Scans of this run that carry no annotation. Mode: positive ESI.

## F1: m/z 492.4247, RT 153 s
171.010,34 439.320,36 439.362,75 457.291,85 457.334,198 457.396,89 458.337,58 473.362,45 474.362,43 474.411,39 475.299,64 475.346,104 475.401,999 476.400,210

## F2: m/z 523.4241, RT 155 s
189.164,34 207.175,67 453.337,82 454.344,47 464.387,999 465.391,168 469.326,18 471.345,80 472.346,75 473.356,22 487.336,34 488.340,23 489.356,18 523.423,236

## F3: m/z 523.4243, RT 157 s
109.103,26 189.163,26 207.173,50 208.175,19 223.166,15 453.339,47 454.338,66 464.386,999 465.389,193 471.345,97 472.348,78 487.335,25 488.342,30 523.425,234

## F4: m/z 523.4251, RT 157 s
189.163,21 207.174,42 453.341,54 454.337,63 464.388,999 464.452,32 465.393,224 470.335,29 471.346,73 472.347,99 473.357,26 487.334,22 488.342,18 523.426,220

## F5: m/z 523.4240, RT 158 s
109.102,20 189.167,25 207.174,66 453.335,63 454.336,70 464.388,999 465.389,225 469.328,21 471.344,73 472.345,72 487.339,21 488.347,33 489.352,24 523.421,200

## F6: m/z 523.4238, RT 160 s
189.168,24 207.174,53 208.176,21 453.340,64 454.338,64 464.388,999 465.391,204 470.329,20 471.346,85 472.349,83 487.339,23 488.345,36 505.352,24 523.426,242

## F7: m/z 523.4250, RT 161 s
109.099,17 177.162,22 189.161,40 207.177,52 453.336,99 454.340,66 455.344,18 464.387,999 465.393,199 471.344,67 472.347,86 487.336,24 506.363,18 523.426,214

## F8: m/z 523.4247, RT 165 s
189.165,34 207.174,80 453.335,56 454.338,58 464.387,999 465.390,216 470.334,18 471.341,77 472.349,68 487.342,21 488.348,26 505.345,21 506.355,26 523.425,220

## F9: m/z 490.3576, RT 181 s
135.117,85 205.156,74 207.170,85 437.305,194 437.343,127 453.332,84 455.270,93 455.312,465 455.342,350 471.346,118 472.353,296 473.326,999 474.334,182 490.356,449

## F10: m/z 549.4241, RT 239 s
95.090,188 109.105,225 173.141,190 177.141,247 181.123,220 265.185,199 411.283,301 497.297,193 514.322,202 515.367,206 532.311,247 533.308,304 533.374,214 549.423,999

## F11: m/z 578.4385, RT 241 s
86.905,31 88.076,999 93.073,25 95.086,25 109.098,31 232.190,23 249.181,49 315.284,24 449.298,25 457.362,179 458.364,30 543.289,29 543.360,36 560.343,27

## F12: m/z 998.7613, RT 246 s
109.100,21 149.138,12 165.129,34 203.180,13 305.252,16 421.352,31 439.354,43 457.368,999 458.369,182 508.403,280 508.461,20 509.332,14 509.399,54 513.351,19

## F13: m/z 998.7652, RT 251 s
165.129,14 181.122,21 207.138,29 305.250,22 379.296,16 397.307,46 421.339,27 439.356,29 457.366,999 457.457,19 458.371,193 508.398,304 509.401,58 513.359,41

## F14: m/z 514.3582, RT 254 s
398.281,10 399.284,10 425.299,12 437.289,9 455.349,60 456.346,8 479.346,8 479.364,8 481.325,60 482.331,31 496.341,12 496.377,22 497.291,38 514.357,999

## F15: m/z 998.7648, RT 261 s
123.081,60 181.122,104 207.136,114 287.236,61 305.246,59 379.295,57 397.309,193 415.324,59 437.339,49 457.367,999 458.370,228 491.371,60 508.401,195 509.408,59

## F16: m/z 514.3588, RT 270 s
199.150,14 313.178,15 314.218,44 398.274,23 399.285,22 431.267,25 437.336,29 455.353,55 456.357,19 481.332,52 482.331,14 495.346,18 496.372,28 514.357,999

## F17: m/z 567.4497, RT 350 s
109.103,26 121.102,25 123.121,19 379.198,16 465.205,15 466.217,15 479.222,27 497.359,25 508.414,999 509.413,180 515.368,21 516.374,42 532.335,22 567.449,145

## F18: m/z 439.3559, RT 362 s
109.104,26 151.115,20 184.072,119 187.148,33 199.146,22 203.176,24 215.190,28 285.219,23 339.265,26 403.322,55 404.297,27 421.304,74 421.352,91 439.355,999

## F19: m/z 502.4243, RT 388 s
109.100,37 233.150,27 425.379,40 439.319,32 442.402,82 443.387,31 467.315,446 468.317,81 484.407,29 485.324,193 485.372,46 485.394,42 486.329,51 502.423,999

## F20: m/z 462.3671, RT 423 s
109.104,40 265.216,37 385.268,36 409.343,79 426.339,47 427.317,279 428.319,35 443.357,38 444.323,36 445.291,68 445.328,173 445.367,73 446.345,26 462.369,999

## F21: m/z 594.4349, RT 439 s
109.100,83 127.111,66 163.146,66 191.180,144 227.180,56 229.198,119 247.202,155 259.205,96 407.365,72 425.376,312 443.390,86 541.392,168 559.400,999 560.404,237

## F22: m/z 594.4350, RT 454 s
123.115,76 191.179,58 203.182,61 205.195,57 229.196,100 245.190,67 247.206,181 259.204,77 407.370,98 425.374,272 443.386,131 541.389,86 559.401,999 560.400,207

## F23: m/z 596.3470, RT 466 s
379.208,100 393.224,505 394.222,208 395.228,80 407.237,471 408.238,240 423.195,76 423.233,107 493.240,422 494.246,337 495.242,85 560.415,79 578.330,100 596.348,999

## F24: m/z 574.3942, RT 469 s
95.085,60 109.101,83 135.116,85 207.211,66 233.153,53 247.243,58 273.259,139 299.273,174 341.286,132 359.293,999 360.297,145 419.317,357 420.311,60 479.334,148

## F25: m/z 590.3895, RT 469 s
95.085,119 109.101,137 121.101,143 133.101,118 135.117,105 165.091,113 273.258,120 275.199,118 299.272,232 341.284,145 359.294,999 360.298,168 419.313,495 479.336,174

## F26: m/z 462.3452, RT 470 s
247.240,235 289.252,136 307.260,406 367.284,269 385.297,165 409.345,198 426.342,94 427.308,111 427.353,243 444.322,84 444.351,163 445.297,174 445.364,999 446.373,198

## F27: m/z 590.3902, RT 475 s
95.086,138 109.101,116 121.101,137 133.102,91 135.116,99 147.117,97 261.184,122 273.258,119 299.272,192 341.283,138 359.294,999 360.297,145 419.314,424 479.335,141

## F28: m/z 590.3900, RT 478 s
95.086,107 119.085,95 121.101,143 133.100,92 135.116,110 179.106,80 261.183,90 273.256,131 299.272,206 341.283,138 359.293,999 360.297,163 419.314,372 479.336,132

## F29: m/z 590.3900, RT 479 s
95.086,109 109.101,102 119.085,85 121.101,150 133.101,89 135.117,100 261.185,100 273.257,138 299.272,192 341.282,140 359.294,999 360.297,150 419.315,410 479.336,154

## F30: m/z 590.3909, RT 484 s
95.085,118 121.101,118 133.101,91 135.118,99 147.117,108 187.148,97 247.168,120 273.257,119 299.272,228 341.282,128 359.294,999 360.296,135 419.315,392 479.335,156

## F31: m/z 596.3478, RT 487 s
281.099,61 379.205,311 380.209,86 393.221,129 394.226,54 479.224,999 480.229,378 493.236,201 494.246,128 507.261,100 560.396,109 577.328,60 578.330,70 596.346,876

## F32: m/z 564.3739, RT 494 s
109.099,291 121.100,326 147.118,284 187.149,601 189.164,335 235.170,275 247.167,564 249.187,324 261.182,374 275.199,439 277.174,375 325.199,999 339.214,392 385.224,299

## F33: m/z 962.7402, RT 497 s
109.099,95 133.103,42 287.196,52 421.350,91 422.349,36 437.340,44 439.358,999 439.427,44 440.361,280 455.349,568 456.355,151 473.359,347 474.363,105 490.388,41

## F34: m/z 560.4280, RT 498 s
88.076,999 119.085,43 123.117,46 189.165,43 191.189,42 235.175,48 287.205,79 439.354,329 440.358,52 455.344,152 465.345,43 473.372,55 507.360,47 525.317,94

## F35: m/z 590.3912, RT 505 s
95.084,136 109.100,144 121.100,168 161.134,163 187.148,119 261.179,130 273.256,120 299.272,234 341.284,135 359.293,999 360.299,161 419.316,343 421.345,296 479.337,165

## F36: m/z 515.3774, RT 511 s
269.231,164 397.313,280 421.344,999 422.348,153 437.339,451 438.346,116 439.349,161 455.353,591 456.351,198 480.381,381 481.356,226 497.375,353 498.342,116 499.339,171

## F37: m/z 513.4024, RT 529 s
133.104,119 435.313,134 437.331,243 453.321,187 455.349,131 463.309,103 479.348,135 495.332,175 496.348,188 497.315,103 497.327,165 497.346,160 497.355,144 513.398,999

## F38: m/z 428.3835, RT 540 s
109.100,170 121.099,199 145.104,142 175.145,225 184.071,156 187.145,166 191.180,163 193.155,134 393.281,186 393.313,324 397.310,999 410.316,133 411.285,280 411.324,312

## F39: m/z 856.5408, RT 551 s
81.072,477 107.086,484 119.086,450 121.100,825 145.100,530 229.143,689 259.206,860 275.200,825 331.228,576 333.240,999 349.233,624 487.339,529 609.450,989 856.536,556

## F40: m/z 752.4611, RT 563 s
149.061,188 161.058,221 177.091,157 183.142,182 229.123,162 231.099,148 263.132,124 285.115,236 297.152,199 309.157,187 343.151,242 361.164,134 403.175,999 404.182,144

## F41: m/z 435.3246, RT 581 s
109.101,110 135.113,63 173.129,97 184.074,100 201.122,81 215.144,70 231.176,84 259.208,66 309.223,129 399.324,221 400.334,118 417.335,297 418.333,182 435.323,999

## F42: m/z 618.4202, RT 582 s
121.101,90 131.084,98 133.101,168 135.114,132 149.131,103 179.105,97 289.214,180 327.302,155 369.313,121 387.324,999 388.341,107 447.349,391 448.359,92 507.372,214

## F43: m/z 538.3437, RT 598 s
321.199,168 322.208,59 335.216,107 336.216,54 421.221,251 422.217,83 435.234,357 436.234,102 449.243,167 479.351,52 497.359,54 519.328,82 520.326,102 538.342,999

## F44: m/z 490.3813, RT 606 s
275.273,403 317.283,278 335.293,999 336.295,120 395.313,629 413.326,331 421.347,94 437.338,197 439.356,477 455.348,557 472.350,239 473.362,576 474.359,95 490.384,196

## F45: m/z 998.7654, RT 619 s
119.085,283 135.116,254 141.091,539 215.178,405 227.178,269 229.194,862 241.195,271 247.208,478 255.208,246 313.251,336 367.297,368 455.348,393 473.361,587 508.398,999

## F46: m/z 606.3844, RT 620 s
81.070,465 109.098,425 119.086,371 121.101,491 147.116,320 173.128,338 185.134,534 187.148,415 247.170,999 261.182,428 263.161,521 265.177,518 275.199,351 325.201,530

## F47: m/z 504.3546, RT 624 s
97.100,46 247.240,376 261.256,48 271.240,87 289.251,290 307.262,999 308.265,119 367.283,795 368.286,98 427.306,320 428.308,54 469.331,108 487.338,88 504.358,169

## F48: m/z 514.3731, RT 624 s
161.099,60 219.176,56 359.291,305 377.308,285 378.311,62 419.330,80 437.329,999 438.329,96 438.350,102 439.367,61 453.337,99 455.347,165 479.346,135 497.360,163

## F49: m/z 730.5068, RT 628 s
93.068,224 97.064,326 107.088,293 109.099,379 149.093,249 153.089,233 155.108,240 161.132,356 165.128,436 227.123,526 229.142,588 241.141,273 337.272,999 730.505,380

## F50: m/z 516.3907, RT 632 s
109.100,138 153.089,152 191.178,153 301.288,214 343.298,150 361.309,999 379.320,135 421.335,974 422.335,162 439.348,408 440.345,139 481.363,346 499.343,307 516.387,371

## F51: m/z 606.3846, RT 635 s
93.071,336 107.085,299 121.101,426 133.104,275 147.115,350 213.160,265 233.190,446 235.170,342 249.181,461 250.194,299 259.169,330 261.182,999 277.178,621 279.193,460

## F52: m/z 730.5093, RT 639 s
95.086,867 109.102,700 121.101,788 135.119,897 139.111,573 147.116,879 227.126,535 229.143,999 241.145,825 255.160,530 335.258,709 337.274,709 351.248,588 730.503,773

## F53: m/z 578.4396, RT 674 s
95.083,117 99.081,139 117.093,377 135.027,140 152.056,707 175.135,599 191.181,153 205.200,168 233.175,221 241.197,205 247.205,377 251.188,119 409.379,999 427.395,386

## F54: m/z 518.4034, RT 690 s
95.085,101 109.100,91 167.108,102 303.303,541 345.314,292 363.323,803 364.329,94 423.348,999 424.347,201 439.350,84 441.361,201 482.367,83 483.374,212 501.362,83

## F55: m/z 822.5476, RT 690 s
86.098,10 124.998,15 184.073,999 185.073,36 650.421,13 662.440,18 688.446,21 754.533,22 770.526,45 771.534,28 788.538,62 789.546,21 804.533,11 822.547,311

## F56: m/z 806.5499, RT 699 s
109.101,40 184.072,999 185.070,21 264.099,18 422.352,18 423.324,23 441.374,19 660.455,25 661.413,22 676.455,52 754.544,27 770.549,25 788.540,34 806.551,436

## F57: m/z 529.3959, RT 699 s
88.076,95 91.054,999 92.060,74 152.982,215 240.082,288 272.056,373 435.320,67 451.337,72 453.340,57 495.339,63 495.349,62 511.367,52 513.350,60 529.396,187

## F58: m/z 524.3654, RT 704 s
83.025,9 109.098,14 110.105,9 135.091,10 181.128,15 189.167,12 195.168,10 219.203,11 419.359,10 423.356,12 424.358,14 463.338,11 464.339,11 524.363,999

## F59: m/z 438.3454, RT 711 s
95.085,134 109.099,117 175.150,110 177.162,121 191.178,125 205.193,226 219.139,119 233.153,124 311.235,110 312.276,113 419.329,167 420.331,118 421.346,391 438.343,999

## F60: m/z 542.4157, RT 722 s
88.075,93 161.131,103 205.194,145 217.156,170 277.175,115 387.319,324 405.348,708 406.348,90 423.359,999 424.363,124 465.356,560 483.381,593 484.380,97 525.400,99

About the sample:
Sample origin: Euphorbia fiherenensis
Mass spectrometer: Maxis II q-TOF
Preparation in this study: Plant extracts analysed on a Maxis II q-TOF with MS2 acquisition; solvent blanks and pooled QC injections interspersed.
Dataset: Various plant parts
Repository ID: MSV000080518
